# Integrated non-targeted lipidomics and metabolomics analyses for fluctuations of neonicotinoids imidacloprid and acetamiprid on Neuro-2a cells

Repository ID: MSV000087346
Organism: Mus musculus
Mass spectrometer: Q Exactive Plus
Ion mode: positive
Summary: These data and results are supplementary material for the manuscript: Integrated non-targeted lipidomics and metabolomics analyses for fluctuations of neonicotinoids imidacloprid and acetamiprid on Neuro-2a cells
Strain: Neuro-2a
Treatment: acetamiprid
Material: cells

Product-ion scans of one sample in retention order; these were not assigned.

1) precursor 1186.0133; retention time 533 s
- 146.981 | 0.04
- 587.547 | 0.06
- 591.494 | 0.52
- 592.496 | 0.13
- 617.510 | 1.00
- 618.513 | 0.30

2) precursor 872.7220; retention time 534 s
- 71.086 | 0.05
- 121.064 | 0.08
- 163.111 | 0.32
- 177.127 | 0.23
- 201.030 | 0.64
- 219.174 | 0.67
- 220.177 | 0.06
- 243.077 | 1.00
- 244.081 | 0.07
- 257.093 | 0.13
- 299.140 | 0.08
- 351.134 | 0.12

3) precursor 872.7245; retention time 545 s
- 71.086 | 0.04
- 95.086 | 0.04
- 121.065 | 0.08
- 163.111 | 0.32
- 177.127 | 0.24
- 201.030 | 0.73
- 219.174 | 0.69
- 220.177 | 0.06
- 222.112 | 0.08
- 243.077 | 1.00
- 244.081 | 0.08
- 257.093 | 0.12
- 299.139 | 0.08
- 351.135 | 0.13

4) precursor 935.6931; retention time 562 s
- 109.065 | 0.06
- 137.096 | 0.13
- 165.127 | 0.19
- 235.168 | 0.13
- 263.200 | 0.46
- 264.203 | 0.05
- 291.231 | 1.00
- 292.234 | 0.13
- 347.257 | 0.08

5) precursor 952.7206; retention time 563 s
- 137.096 | 0.09
- 165.127 | 0.12
- 235.168 | 0.08
- 263.200 | 0.43
- 264.203 | 0.05
- 291.231 | 1.00
- 292.234 | 0.13
- 319.225 | 0.04
- 347.257 | 0.09

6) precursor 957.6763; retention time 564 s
- 137.096 | 0.10
- 165.127 | 0.11
- 235.168 | 0.08
- 263.200 | 0.46
- 264.204 | 0.05
- 291.231 | 1.00
- 292.234 | 0.13
- 303.193 | 0.07
- 319.226 | 0.12
- 329.246 | 0.09
- 331.224 | 0.14
- 347.257 | 0.28
- 348.259 | 0.05
- 649.442 | 0.55
- 650.445 | 0.18
- 677.473 | 0.26
- 678.477 | 0.10
- 957.675 | 0.33

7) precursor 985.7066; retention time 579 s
- 165.127 | 0.13
- 235.168 | 0.08
- 291.231 | 1.00
- 292.234 | 0.14
- 329.246 | 0.09
- 331.223 | 0.14
- 347.257 | 0.31
- 677.473 | 0.58
- 678.476 | 0.19
- 985.706 | 0.22

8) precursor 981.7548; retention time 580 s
- 165.127 | 0.14
- 235.168 | 0.10
- 291.231 | 1.00
- 292.234 | 0.21
- 299.061 | 0.04
- 347.257 | 0.10

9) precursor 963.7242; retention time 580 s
- 109.065 | 0.05
- 165.127 | 0.19
- 235.168 | 0.12
- 291.231 | 1.00
- 292.234 | 0.13
- 347.257 | 0.08

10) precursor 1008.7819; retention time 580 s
- 165.127 | 0.11
- 235.168 | 0.09
- 291.231 | 1.00
- 292.234 | 0.13
- 347.257 | 0.10

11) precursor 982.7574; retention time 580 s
- 109.065 | 0.05
- 165.127 | 0.17
- 166.130 | 0.05
- 235.168 | 0.11
- 236.172 | 0.05
- 291.231 | 1.00
- 292.234 | 0.58
- 293.237 | 0.07
- 347.257 | 0.09
- 348.260 | 0.06

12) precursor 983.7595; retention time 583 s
- 109.065 | 0.06
- 165.127 | 0.19
- 166.130 | 0.09
- 235.168 | 0.12
- 236.172 | 0.07
- 291.231 | 1.00
- 292.234 | 0.87
- 293.237 | 0.28
- 347.257 | 0.09
- 348.260 | 0.09

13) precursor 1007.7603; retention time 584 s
- 165.127 | 0.10
- 235.168 | 0.08
- 291.231 | 1.00
- 347.257 | 0.11

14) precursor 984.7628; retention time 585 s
- 165.127 | 0.14
- 235.168 | 0.09
- 291.231 | 1.00
- 292.234 | 0.12
- 293.237 | 0.06
- 329.246 | 0.10
- 331.223 | 0.13
- 347.257 | 0.32
- 677.473 | 0.68

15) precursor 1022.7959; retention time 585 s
- 91.058 | 0.11
- 165.127 | 0.12
- 167.055 | 0.08
- 225.042 | 0.05
- 235.168 | 0.08
- 239.094 | 0.08
- 291.231 | 1.00
- 292.234 | 0.13
- 299.060 | 0.13
- 347.257 | 0.10
- 355.069 | 0.04
- 359.028 | 0.06

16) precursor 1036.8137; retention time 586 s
- 74.097 | 1.00
- 91.058 | 0.20
- 167.055 | 0.15
- 225.042 | 0.09
- 239.094 | 0.19
- 285.009 | 0.08
- 291.231 | 0.14
- 299.061 | 0.22
- 344.975 | 0.04
- 355.069 | 0.07
- 359.027 | 0.14

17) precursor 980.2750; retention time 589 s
- 165.127 | 0.13
- 235.168 | 0.10
- 291.231 | 1.00
- 292.234 | 0.14
- 299.060 | 0.05
- 347.257 | 0.11

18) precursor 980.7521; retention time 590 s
- 91.058 | 0.06
- 165.127 | 0.14
- 167.055 | 0.08
- 225.042 | 0.04
- 235.168 | 0.10
- 239.094 | 0.07
- 291.231 | 1.00
- 292.234 | 0.15
- 299.061 | 0.09
- 347.257 | 0.10
- 359.027 | 0.07

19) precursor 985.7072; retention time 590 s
- 165.127 | 0.14
- 235.168 | 0.08
- 291.231 | 1.00
- 292.234 | 0.14
- 329.245 | 0.09
- 331.223 | 0.15
- 347.256 | 0.34
- 348.260 | 0.04
- 677.473 | 0.63
- 678.476 | 0.19
- 985.706 | 0.27

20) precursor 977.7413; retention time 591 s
- 81.070 | 0.04
- 109.065 | 0.06
- 165.127 | 0.20
- 179.142 | 0.08
- 235.168 | 0.13
- 249.184 | 0.07
- 291.231 | 1.00
- 292.234 | 0.13
- 305.246 | 0.77
- 306.250 | 0.10
- 347.257 | 0.07
- 361.272 | 0.05

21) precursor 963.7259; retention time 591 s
- 109.065 | 0.06
- 165.127 | 0.18
- 235.168 | 0.13
- 291.231 | 1.00
- 292.234 | 0.13
- 347.257 | 0.08

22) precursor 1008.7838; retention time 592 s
- 165.127 | 0.12
- 235.168 | 0.10
- 291.231 | 1.00
- 292.234 | 0.14
- 347.257 | 0.09

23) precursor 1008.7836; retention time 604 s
- 95.086 | 0.04
- 165.127 | 0.14
- 235.169 | 0.09
- 291.231 | 1.00
- 292.234 | 0.12
- 305.246 | 0.04
- 319.262 | 0.42
- 320.265 | 0.06
- 347.257 | 0.09
- 375.288 | 0.04

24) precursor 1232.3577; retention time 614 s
- 91.058 | 0.09
- 96.922 | 0.09
- 98.102 | 0.29
- 98.109 | 0.30
- 107.967 | 0.11
- 149.017 | 0.07
- 155.070 | 1.00
- 167.055 | 0.26
- 225.043 | 0.13
- 237.078 | 0.07
- 239.094 | 0.30
- 285.009 | 0.06
- 299.061 | 0.29
- 300.060 | 0.09
- 355.068 | 0.06
- 359.027 | 0.12
- 360.028 | 0.07
- 496.234 | 0.06

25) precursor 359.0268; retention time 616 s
- 73.047 | 0.05
- 80.948 | 0.07
- 90.977 | 0.05
- 91.058 | 0.69
- 92.056 | 0.04
- 93.037 | 0.03
- 105.073 | 0.05
- 114.073 | 0.10
- 133.104 | 0.03
- 149.018 | 0.06
- 324.984 | 0.06
- 341.016 | 0.04
- 342.996 | 0.17
- 343.997 | 0.06
- 344.975 | 0.07
- 359.027 | 1.00

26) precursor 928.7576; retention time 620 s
- 69.034 | 0.09
- 95.086 | 0.04
- 155.070 | 0.07
- 165.127 | 0.10
- 184.073 | 0.41
- 235.168 | 0.09
- 291.231 | 1.00
- 292.234 | 0.13
- 347.257 | 0.12

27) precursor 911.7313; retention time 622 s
- 71.086 | 0.04
- 81.070 | 0.05
- 95.086 | 0.05
- 109.065 | 0.05
- 165.127 | 0.16
- 235.168 | 0.11
- 291.231 | 1.00
- 292.234 | 0.12
- 347.257 | 0.10

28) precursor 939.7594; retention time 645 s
- 71.086 | 0.04
- 81.070 | 0.04
- 95.086 | 0.05
- 109.065 | 0.05
- 165.127 | 0.17
- 235.168 | 0.12
- 291.230 | 1.00
- 292.234 | 0.12
- 347.256 | 0.09

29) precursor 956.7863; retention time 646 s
- 165.127 | 0.11
- 184.073 | 0.20
- 235.168 | 0.09
- 291.231 | 1.00
- 292.234 | 0.13
- 329.245 | 0.04
- 347.257 | 0.13

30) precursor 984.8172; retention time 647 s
- 86.097 | 0.07
- 124.999 | 0.04
- 165.127 | 0.09
- 184.073 | 1.00
- 185.076 | 0.12
- 235.168 | 0.07
- 291.231 | 0.81
- 292.234 | 0.11
- 347.256 | 0.10

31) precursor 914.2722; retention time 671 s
- 91.057 | 1.00
- 105.073 | 0.09
- 114.073 | 0.17
- 167.055 | 0.40
- 223.063 | 0.29
- 225.042 | 0.46
- 239.094 | 0.25
- 268.977 | 0.17
- 285.009 | 0.52
- 286.009 | 0.09
- 299.060 | 0.99
- 300.061 | 0.17
- 303.019 | 0.25
- 355.068 | 0.61
- 356.069 | 0.14
- 359.027 | 0.76
- 360.028 | 0.16
- 373.079 | 0.11

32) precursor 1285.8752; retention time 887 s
- 91.058 | 0.15
- 167.055 | 0.70
- 221.083 | 0.15
- 225.042 | 0.72
- 226.042 | 0.15
- 227.021 | 0.13
- 239.094 | 1.00
- 240.095 | 0.23
- 241.091 | 0.12
- 285.008 | 0.25
- 299.060 | 0.77
- 300.061 | 0.24
- 301.058 | 0.14
- 303.019 | 0.12
- 355.068 | 0.30
- 356.069 | 0.13
- 359.027 | 0.43
- 360.027 | 0.17

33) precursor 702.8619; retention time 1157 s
- 90.977 | 0.19
- 158.964 | 0.36
- 226.951 | 1.00

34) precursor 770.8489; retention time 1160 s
- 90.977 | 0.18
- 158.964 | 0.29
- 226.951 | 1.00

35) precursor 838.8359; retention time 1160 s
- 90.977 | 0.11
- 158.963 | 0.18
- 226.951 | 1.00
- 362.925 | 0.05

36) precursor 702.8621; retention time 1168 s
- 90.977 | 0.20
- 158.964 | 0.39
- 226.951 | 1.00

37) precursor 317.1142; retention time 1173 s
- 62.982 | 0.04
- 90.977 | 0.60
- 120.003 | 0.17
- 133.982 | 0.11
- 134.018 | 0.40
- 135.002 | 0.23
- 164.919 | 0.72
- 180.893 | 1.00
- 202.977 | 0.04
- 220.987 | 0.16
- 221.919 | 0.13
- 238.897 | 0.12
- 250.915 | 0.08
- 256.263 | 0.04
- 266.891 | 0.56

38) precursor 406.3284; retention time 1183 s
- 69.060 | 0.07
- 69.065 | 0.05
- 80.948 | 0.15
- 82.945 | 0.05
- 89.060 | 0.05
- 90.977 | 0.45
- 98.105 | 0.04
- 134.018 | 0.04
- 135.002 | 0.06
- 164.920 | 0.40
- 220.934 | 0.06
- 360.322 | 1.00
- 361.325 | 0.21
- 406.326 | 0.18

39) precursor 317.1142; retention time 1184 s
- 80.948 | 0.11
- 90.977 | 1.00
- 120.003 | 0.27
- 132.987 | 0.05
- 133.982 | 0.13
- 134.018 | 0.43
- 135.003 | 0.31
- 155.070 | 0.06
- 164.919 | 0.64
- 180.893 | 0.65
- 202.977 | 0.16
- 220.988 | 0.38
- 221.920 | 0.12
- 222.920 | 0.08
- 238.897 | 0.22
- 250.915 | 0.26
- 256.263 | 0.09
- 266.891 | 0.91

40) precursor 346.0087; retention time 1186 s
- 70.066 | 0.08
- 80.948 | 0.13
- 90.977 | 0.27
- 112.099 | 0.64
- 132.946 | 0.05
- 149.018 | 0.14
- 162.008 | 0.06
- 164.920 | 1.00
- 172.029 | 0.05
- 174.008 | 0.05
- 186.044 | 0.05
- 212.023 | 0.04
- 217.026 | 0.09
- 229.998 | 0.05
- 243.005 | 0.05
- 261.016 | 0.04
- 302.019 | 0.07

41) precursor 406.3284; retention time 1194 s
- 69.065 | 0.17
- 80.948 | 0.20
- 82.945 | 0.08
- 89.060 | 0.07
- 90.977 | 1.00
- 98.105 | 0.07
- 164.920 | 0.34
- 176.962 | 0.08
- 360.322 | 0.79
- 361.324 | 0.14
- 406.325 | 0.13

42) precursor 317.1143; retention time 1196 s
- 80.948 | 0.15
- 82.945 | 0.06
- 90.977 | 1.00
- 120.003 | 0.13
- 133.982 | 0.04
- 134.019 | 0.18
- 135.003 | 0.13
- 164.919 | 0.20
- 180.893 | 0.14
- 202.978 | 0.10
- 220.988 | 0.33
- 222.920 | 0.07
- 238.897 | 0.10
- 250.915 | 0.20
- 256.263 | 0.08
- 266.892 | 0.48
- 270.951 | 0.04

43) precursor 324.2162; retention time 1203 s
- 69.991 | 0.13
- 80.948 | 1.00
- 82.945 | 0.04
- 90.977 | 0.25
- 95.086 | 0.05
- 107.967 | 0.05
- 135.080 | 0.04
- 142.049 | 0.05
- 149.023 | 0.14
- 164.919 | 0.17
- 258.928 | 0.09
- 264.988 | 0.05
- 270.957 | 0.09
- 296.908 | 0.05
- 300.063 | 0.04
- 314.919 | 0.09

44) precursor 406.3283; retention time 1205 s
- 80.948 | 0.15
- 82.945 | 0.05
- 89.060 | 0.05
- 90.977 | 1.00
- 98.105 | 0.07
- 107.967 | 0.05
- 164.920 | 0.17
- 176.962 | 0.09
- 360.322 | 0.44
- 361.327 | 0.08
- 406.325 | 0.10

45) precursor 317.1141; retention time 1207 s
- 80.948 | 0.16
- 82.945 | 0.05
- 89.060 | 0.06
- 90.977 | 1.00
- 98.105 | 0.10
- 120.003 | 0.15
- 134.018 | 0.11
- 135.003 | 0.14
- 155.070 | 0.05
- 164.920 | 0.19
- 190.988 | 0.14
- 202.976 | 0.14
- 212.237 | 0.12
- 220.987 | 0.28
- 250.914 | 0.16
- 256.263 | 0.18
- 266.891 | 0.37
- 270.953 | 0.15

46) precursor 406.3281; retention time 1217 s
- 80.948 | 0.11
- 82.945 | 0.05
- 89.060 | 0.05
- 90.977 | 1.00
- 107.966 | 0.05
- 164.919 | 0.17
- 176.962 | 0.11
- 220.933 | 0.05
- 360.322 | 0.49
- 361.325 | 0.07
- 406.324 | 0.04

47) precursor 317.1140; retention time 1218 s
- 80.948 | 0.17
- 82.945 | 0.10
- 88.076 | 0.05
- 90.977 | 1.00
- 98.107 | 0.05
- 135.003 | 0.11
- 164.920 | 0.13
- 190.988 | 0.17
- 202.977 | 0.06
- 204.956 | 0.06
- 212.236 | 0.05
- 214.005 | 0.05
- 220.987 | 0.28
- 250.915 | 0.06
- 251.950 | 0.05
- 256.263 | 0.20
- 266.892 | 0.27
- 270.952 | 0.13

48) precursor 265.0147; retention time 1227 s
- 70.066 | 0.05
- 80.948 | 0.13
- 81.070 | 0.05
- 82.945 | 0.11
- 95.086 | 0.06
- 122.071 | 0.05
- 135.002 | 0.05
- 149.022 | 0.04
- 156.997 | 0.09
- 199.044 | 0.08
- 207.065 | 0.06
- 214.936 | 0.05
- 218.983 | 1.00
- 219.984 | 0.22
- 232.999 | 0.09
- 241.091 | 0.08
- 241.999 | 0.16
- 256.003 | 0.04

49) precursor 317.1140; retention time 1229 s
- 80.948 | 0.21
- 82.945 | 0.06
- 90.977 | 1.00
- 98.107 | 0.11
- 102.091 | 0.05
- 106.086 | 0.04
- 135.002 | 0.10
- 155.070 | 0.05
- 164.920 | 0.11
- 190.988 | 0.13
- 202.977 | 0.05
- 212.237 | 0.05
- 220.989 | 0.20
- 250.914 | 0.12
- 251.950 | 0.05
- 256.262 | 0.20
- 266.892 | 0.24
- 270.953 | 0.16

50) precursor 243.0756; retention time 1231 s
- 84.960 | 0.02
- 197.991 | 0.02
- 199.122 | 0.08
- 200.130 | 0.05
- 201.138 | 0.23
- 215.081 | 0.45
- 216.084 | 0.04
- 218.948 | 0.02
- 218.982 | 0.10
- 219.984 | 0.02
- 226.080 | 0.03
- 228.089 | 0.14
- 236.958 | 0.06
- 243.076 | 1.00

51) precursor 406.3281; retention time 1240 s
- 70.073 | 0.06
- 80.948 | 0.17
- 89.060 | 0.11
- 90.977 | 1.00
- 164.920 | 0.14
- 176.961 | 0.10
- 220.933 | 0.08
- 360.323 | 0.38

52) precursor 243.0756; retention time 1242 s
- 72.081 | 0.02
- 84.960 | 0.03
- 197.991 | 0.03
- 199.123 | 0.09
- 200.130 | 0.05
- 201.138 | 0.24
- 202.142 | 0.03
- 215.081 | 0.47
- 216.084 | 0.05
- 218.947 | 0.02
- 218.983 | 0.08
- 219.983 | 0.03
- 226.082 | 0.03
- 228.089 | 0.13
- 229.092 | 0.02
- 236.958 | 0.04
- 243.076 | 1.00

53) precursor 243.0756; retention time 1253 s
- 84.960 | 0.03
- 95.086 | 0.02
- 197.991 | 0.02
- 199.122 | 0.09
- 200.129 | 0.05
- 201.138 | 0.22
- 202.142 | 0.03
- 215.081 | 0.45
- 216.084 | 0.05
- 218.982 | 0.08
- 226.080 | 0.03
- 228.089 | 0.14
- 229.092 | 0.02
- 236.958 | 0.06
- 243.075 | 1.00
